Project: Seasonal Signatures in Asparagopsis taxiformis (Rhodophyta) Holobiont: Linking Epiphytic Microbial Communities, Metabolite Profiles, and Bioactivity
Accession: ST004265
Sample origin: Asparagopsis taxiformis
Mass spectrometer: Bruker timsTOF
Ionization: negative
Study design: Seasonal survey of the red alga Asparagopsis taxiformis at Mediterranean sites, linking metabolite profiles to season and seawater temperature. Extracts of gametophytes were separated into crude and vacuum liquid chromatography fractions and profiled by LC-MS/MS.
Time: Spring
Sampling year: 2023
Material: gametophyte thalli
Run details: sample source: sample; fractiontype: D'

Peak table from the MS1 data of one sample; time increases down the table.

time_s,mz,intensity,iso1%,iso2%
450,420.659,2.2e3,-,-
450,656.566,1.4e3,-,-
450,134.973,1.4e3,-,-
451,650.572,3.1e3,-,-
451,748.508,3.0e3,-,-
451,248.825,1.8e3,-,-
451,558.745,1.6e3,-,-
452,792.458,3.8e3,-,-
452,752.504,3.8e3,-,-
452,798.452,3.6e3,-,-
452,542.660,2.8e3,-,-
452,552.679,2.7e3,-,-
452,842.440,2.1e3,-,-
452,754.503,2.0e3,-,-
452,554.678,1.6e3,-,-
452,790.459,1.4e3,-,-
452,840.443,1.4e3,-,-
452,498.671,1.4e3,-,-
452,600.581,1.2e3,-,-
453,750.506,4.1e3,-,-
453,534.668,3.1e3,-,-
453,702.513,2.4e3,-,-
453,690.524,1.8e3,-,-
453,628.609,1.7e3,-,-
453,136.892,1.4e3,-,-
453,800.450,1.4e3,-,-
454,246.899,2.1e3,-,-
454,472.769,1.5e3,-,-
454,550.681,1.3e3,-,-
454,284.741,1.2e3,-,-
454,443.142,1.2e3,-,-
455,474.768,1.6e3,-,-
455,652.979,1.2e3,-,-
455,470.757,1.2e3,-,-
458,180.926,1.3e3,-,-
459,297.244,2.9e3,-,-
459,286.891,1.3e3,-,-
460,734.943,1.8e3,-,-
461,780.892,1.8e3,-,-
462,698.969,2.3e3,-,-
462,700.967,2.1e3,-,-
463,736.942,2.3e3,-,-
464,392.268,2.4e3,-,-
465,321.211,2.0e3,-,-
467,618.608,4.1e3,-,-
467,616.610,4.0e3,-,-
468,614.611,2.2e3,-,-
468,194.906,1.3e3,-,-
469,263.166,3.1e3,-,-
469,357.254,2.4e3,-,-
469,746.955,2.0e3,-,-
470,447.138,2.2e3,-,-
470,782.932,2.2e3,-,-
474,594.663,2.4e3,-,-
474,247.171,2.2e3,-,-
475,588.668,3.0e3,-,-
477,352.863,1.3e3,-,-
478,594.564,4.0e3,-,-
478,638.552,2.2e3,-,-
478,642.550,1.6e3,-,-
478,180.926,1.3e3,-,-
480,592.565,3.0e3,-,-
480,596.561,2.7e3,-,-
480,640.551,2.4e3,-,-
481,574.599,2.6e3,-,-
481,576.597,2.5e3,-,-
481,242.750,2.3e3,-,-
481,284.741,1.8e3,-,-
481,288.738,1.4e3,-,-
482,686.499,3.5e3,-,-
482,236.755,2.8e3,-,-
482,560.602,2.3e3,-,-
482,682.503,2.2e3,-,-
482,688.497,2.1e3,-,-
482,558.604,2.0e3,-,-
484,114.934,3.8e3,-,-
484,277.217,2.8e3,-,-
486,551.344,3.0e3,-,-
486,353.233,1.2e3,-,-
487,491.322,3.7e3,-,-
487,184.864,2.3e3,-,-
487,136.878,1.8e3,-,-
490,485.078,2.7e3,-,-
490,367.164,1.3e3,-,-
493,624.498,3.8e3,-,-
493,622.499,3.1e3,-,-
493,626.496,2.7e3,-,-
493,732.923,1.5e3,-,-
495,329.212,3.1e3,-,-
495,734.928,1.6e3,-,-
496,221.155,1.9e3,-,-
496,639.025,1.6e3,-,-
497,511.328,1.5e3,-,-
497,816.851,1.4e3,-,-
497,535.212,1.3e3,-,-
499,814.852,1.9e3,-,-
499,778.879,1.8e3,-,-
499,784.919,1.1e3,-,-
500,780.879,1.1e3,-,-
502,443.142,2.3e3,-,-
